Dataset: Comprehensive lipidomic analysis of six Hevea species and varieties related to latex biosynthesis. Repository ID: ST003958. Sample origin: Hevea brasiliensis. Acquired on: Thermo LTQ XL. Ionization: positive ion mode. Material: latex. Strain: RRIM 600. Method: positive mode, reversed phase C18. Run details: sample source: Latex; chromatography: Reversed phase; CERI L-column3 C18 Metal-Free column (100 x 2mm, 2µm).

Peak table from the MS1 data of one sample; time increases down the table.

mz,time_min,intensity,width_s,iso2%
1110.9,26.78,5.1e3,32,-
427.1,26.85,3.7e3,32,-
275.5,26.85,2.8e3,36,-
503.1,26.91,6.3e3,328,-
948.8,26.91,6.1e3,28,-
1025.3,26.91,3.2e3,36,-
355.3,26.98,4.2e3,69,-
579.5,26.98,2.9e3,36,-
581.5,27.05,6.2e3,24,-
1050.9,27.11,6.4e3,16,-
809.7,27.11,6.1e3,20,-
415.3,27.11,4.7e3,129,-
849.7,27.11,4.1e3,28,-
746.3,27.18,5.4e3,20,-
963.7,27.18,3.6e3,28,-
928.2,27.25,5.7e3,133,-
532.4,27.25,5.4e3,73,-
281.1,27.25,4.6e3,65,-
860.8,27.25,4.2e3,16,-
926.8,27.45,5.6e3,16,-
793.2,27.52,5.5e3,203,-
1031.5,27.52,5.0e3,61,-
865.8,27.58,4.8e3,37,-
862.8,27.65,6.4e3,45,-
1106.7,27.72,5.8e3,431,-
888.8,27.72,4.8e3,49,-
1096.3,27.86,4.1e3,41,-
916.8,27.92,6.5e3,20,-
1012.5,27.92,4.8e3,101,-
763.4,28.06,5.4e3,146,-
219.1,28.06,4.6e3,24,-
1509.4,28.13,4.0e3,24,-
579.5,28.26,5.9e3,41,-
431.3,28.47,6.3e3,57,-
639.2,28.47,5.2e3,129,-
1126.0,28.60,3.4e3,24,-
532.4,28.67,6.0e3,48,-
746.3,28.67,5.4e3,133,-
1095.3,28.80,6.1e3,170,-
1261.4,28.80,6.0e3,16,-
295.1,28.80,5.3e3,36,-
297.1,28.80,4.6e3,85,-
231.2,28.80,3.1e3,52,-
922.9,28.87,5.8e3,28,-
809.2,28.87,5.0e3,28,-
369.1,28.87,4.6e3,60,-
249.1,28.93,6.5e3,52,-
487.3,28.93,5.5e3,57,-
1031.5,28.93,4.9e3,77,-
1146.6,28.93,3.6e3,24,-
401.1,29.07,5.5e3,141,-
1348.9,29.14,6.2e3,24,-
597.3,29.20,4.3e3,178,-
281.1,29.34,5.6e3,36,-
498.2,29.41,5.7e3,117,-
925.3,29.41,4.5e3,28,-
221.1,29.47,5.8e3,77,-
1535.9,29.47,5.5e3,16,-
431.3,29.47,3.5e3,32,-
1096.3,29.54,5.2e3,89,-
415.1,29.54,4.6e3,115,-
639.2,29.54,4.0e3,24,-
401.1,29.74,5.0e3,97,-
993.4,29.81,4.4e3,40,-
1530.2,29.81,3.5e3,44,-
331.2,29.87,5.9e3,94,-
596.2,29.94,4.3e3,77,-
1277.2,29.94,4.0e3,16,-
427.1,29.94,3.1e3,52,-
763.3,30.01,6.0e3,77,-
1012.5,30.01,5.4e3,24,-
503.1,30.08,5.6e3,36,-
299.1,30.08,5.3e3,137,-
1031.5,30.14,4.6e3,97,-
297.1,30.14,4.6e3,65,-
1579.4,30.21,5.8e3,28,-
281.1,30.21,5.1e3,64,-
327.3,30.28,4.9e3,85,-
1095.3,30.28,4.9e3,56,-
1146.6,30.28,4.3e3,126,-
925.3,30.28,3.5e3,44,-
209.1,30.41,5.1e3,16,-
746.3,30.41,4.7e3,36,-
1019.2,30.41,4.2e3,36,-
597.3,30.48,5.3e3,89,-
249.1,30.55,6.0e3,77,-
737.2,30.61,4.2e3,33,-
639.2,30.68,5.4e3,41,-
867.3,30.68,3.7e3,32,-
231.2,30.68,3.2e3,23,-
790.4,30.75,5.2e3,44,-
1032.5,30.75,2.7e3,28,-
783.4,30.95,3.7e3,42,-
814.2,30.97,4.5e3,23,-
767.3,31.01,5.7e3,48,-
281.1,31.01,3.8e3,42,-
721.6,31.02,3.2e3,21,-
226.9,31.03,3.1e3,10,-
225.0,31.04,3.0e3,10,-
520.2,31.05,3.5e3,29,-
906.2,31.06,3.7e3,6,-
429.1,31.07,5.6e3,8,-
341.1,31.07,5.5e3,6,-
281.1,31.07,4.5e3,28,-
219.2,31.07,4.2e3,21,-
746.3,31.07,2.9e3,10,-
221.1,31.09,2.6e3,4,-
706.6,31.10,2.8e3,7,-
359.0,31.13,5.5e3,139,-
503.2,31.13,3.7e3,16,-
921.2,31.13,2.8e3,14,-
783.3,31.13,2.2e3,9,-
404.8,31.14,5.4e3,9,-
330.8,31.14,5.2e3,12,-
226.9,31.14,4.8e3,10,-
209.1,31.14,3.0e3,12,-
532.4,31.19,3.1e3,7,-
768.3,31.24,2.4e3,11,-
249.1,31.25,3.0e3,19,-
341.1,31.31,6.4e3,27,-
227.0,31.33,4.7e3,14,-
513.8,31.34,2.4e3,4,-
393.1,31.36,2.8e3,5,-
1258.6,31.38,4.5e3,21,-
519.2,31.39,6.3e3,5,-
219.2,31.39,3.8e3,24,-
503.1,31.42,3.5e3,36,-
519.2,31.43,5.0e3,16,-
429.1,31.53,5.2e3,27,-
281.1,31.53,3.0e3,18,-
303.9,31.56,4.6e3,9,-
349.2,31.56,2.1e3,13,-
341.1,31.65,5.3e3,17,-
401.1,31.66,4.0e3,12,-
226.9,31.66,2.6e3,5,-
415.1,31.69,3.3e3,25,-
330.8,31.70,5.3e3,9,-
359.0,31.72,4.5e3,59,-
519.2,31.76,3.5e3,14,-
281.1,31.76,3.0e3,24,-
299.1,31.79,3.7e3,6,-
503.1,31.79,2.5e3,7,-
221.1,31.81,3.2e3,34,-
330.8,31.83,3.2e3,8,-
790.4,31.83,2.1e3,5,-
219.2,31.85,3.1e3,10,-
497.2,31.85,2.1e3,4,-
415.0,31.88,6.3e3,15,-
281.0,31.90,3.8e3,30,-
341.1,31.92,3.4e3,3,-
519.2,31.93,3.0e3,8,-
401.1,31.95,3.0e3,9,-
1181.1,31.95,1.7e3,8,-
221.1,32.04,2.3e3,8,-
203.1,32.05,1.5e3,6,-
415.1,32.07,2.1e3,6,-
341.1,32.09,5.0e3,10,-
219.2,32.09,1.9e3,8,-
408.8,32.10,3.2e3,3,-
225.0,32.10,1.7e3,8,-
503.1,32.13,3.8e3,50,-
281.1,32.13,2.9e3,4,-
288.9,32.13,2.0e3,5,-
341.1,32.14,4.5e3,22,-
223.1,32.21,2.8e3,13,-
203.2,32.21,1.9e3,3,-
1146.6,32.25,3.2e3,26,-
221.0,32.28,2.9e3,19,-
219.2,32.29,2.0e3,9,-
1129.9,32.32,5.6e3,99,-
299.1,32.34,4.7e3,19,-
401.1,32.36,2.6e3,7,-
356.1,32.36,2.0e3,5,-
209.0,32.39,1.5e3,4,-
203.0,32.41,2.0e3,12,-
288.9,32.45,3.4e3,20,-
221.1,32.47,2.8e3,26,-
282.9,32.59,2.1e3,5,-
281.1,32.62,2.8e3,3,-
221.1,32.64,4.4e3,10,-
341.1,32.74,4.3e3,6,-
223.1,32.75,2.0e3,6,-
503.1,32.77,3.2e3,23,-
281.0,32.81,2.9e3,10,-
281.1,32.82,3.0e3,8,-
221.1,32.85,3.9e3,9,-
355.1,32.86,6.3e3,15,-
359.0,32.91,4.1e3,61,-
255.9,32.91,2.7e3,13,-
299.1,32.93,5.3e3,59,-
281.0,33.00,2.7e3,8,-
341.1,33.04,4.3e3,7,-
1146.6,33.06,2.6e3,23,-
221.0,33.07,2.6e3,7,-
350.9,33.09,2.7e3,9,-
341.1,33.12,4.3e3,4,-
221.0,33.16,3.4e3,8,-
341.1,33.21,3.1e3,6,-
401.1,33.24,1.8e3,10,-
255.9,33.28,4.2e3,34,-
221.1,33.28,4.1e3,12,-
282.9,33.29,3.2e3,56,-
281.1,33.33,2.5e3,7,-
1303.3,33.33,2.2e3,11,-
415.0,33.38,5.7e3,54,-
350.9,33.38,2.0e3,4,-
429.1,33.48,4.4e3,19,-
221.1,33.49,4.2e3,25,-
219.2,33.49,2.2e3,3,-
1146.6,33.54,2.8e3,52,-
1305.9,33.57,2.2e3,8,-
341.1,33.60,4.0e3,10,-
503.1,33.63,3.2e3,28,-
223.1,33.63,2.4e3,5,-
341.1,33.69,3.4e3,5,-
1303.3,33.76,2.1e3,5,-
225.0,33.82,2.6e3,7,-
350.9,33.82,2.0e3,6,-
359.0,33.85,3.9e3,15,-
223.0,33.88,2.5e3,6,-
221.1,33.94,4.6e3,10,-
341.1,33.94,3.7e3,13,-
256.0,33.95,3.0e3,22,-
223.1,33.97,2.5e3,9,-
359.0,33.98,3.4e3,13,-
1106.7,34.00,2.8e3,6,-
1163.6,34.00,1.9e3,8,-
282.9,34.04,2.6e3,14,-
341.1,34.10,4.1e3,4,-
255.9,34.14,2.7e3,4,-
503.1,34.17,3.8e3,9,-
359.0,34.25,3.8e3,7,-
294.4,34.26,1.6e3,6,-
203.2,34.42,1.6e3,3,-
1129.9,34.44,5.6e3,86,-
341.1,34.45,3.9e3,15,-
255.9,34.47,2.4e3,6,-
359.0,34.55,5.1e3,10,-
503.1,34.62,4.2e3,12,-
281.1,34.69,2.6e3,10,-
341.1,34.70,4.1e3,7,-
359.0,34.78,3.6e3,5,-
